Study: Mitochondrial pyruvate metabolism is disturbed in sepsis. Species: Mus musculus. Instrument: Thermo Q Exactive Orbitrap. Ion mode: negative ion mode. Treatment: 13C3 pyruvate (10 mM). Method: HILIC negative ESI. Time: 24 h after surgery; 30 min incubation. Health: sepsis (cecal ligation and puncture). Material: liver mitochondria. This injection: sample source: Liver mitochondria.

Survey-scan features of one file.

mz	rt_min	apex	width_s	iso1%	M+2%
307.989	4.96	1.6e7	6	-	-
208.064	5.04	1.0e9	5	8	4
208.064	5.09	9.9e8	3	-	-
417.135	5.13	8.8e7	54	14	9
208.064	5.24	9.5e8	13	-	-
208.064	5.51	8.6e8	5	-	-
212.075	5.63	2.0e7	151	10	-
141.017	6.58	1.7e7	12	-	-
116.929	6.66	1.7e7	7	-	-
146.046	6.72	5.2e7	4	8	24
146.046	6.73	5.8e7	6	7	22
116.929	6.82	1.8e7	8	-	-
116.929	6.92	1.8e7	6	-	-
141.017	6.93	1.7e7	3	-	-
116.929	7.01	1.9e7	6	-	-
141.017	7.06	1.8e7	3	-	-
116.929	7.10	2.0e7	5	-	-
141.017	7.11	2.0e7	5	-	-
141.017	7.27	2.2e7	12	-	-
141.017	7.49	2.7e7	13	-	-
235.973	7.55	2.8e7	155	-	-
116.929	7.56	2.5e7	22	-	-
116.929	7.66	2.5e7	4	-	-
141.017	7.76	2.8e7	6	-	-
141.017	7.85	2.8e7	3	-	-
134.047	8.23	1.8e7	4	-	-
134.047	8.27	3.6e7	2	6	-
116.929	8.27	3.1e7	13	-	-
326.109	8.29	6.7e7	7	13	1
134.047	8.30	3.6e7	3	6	-
141.017	8.34	3.7e7	19	-	-
116.929	8.41	3.2e7	3	-	-
141.017	8.51	3.4e7	6	-	-
116.929	8.52	3.5e7	4	-	-
96.970	8.53	2.1e7	4	-	-
116.929	8.54	3.7e7	6	-	-
234.975	8.57	4.0e7	160	6	39
96.970	8.59	2.6e7	2	-	-
96.970	8.62	3.0e7	3	-	-
141.017	8.64	3.1e7	12	-	-
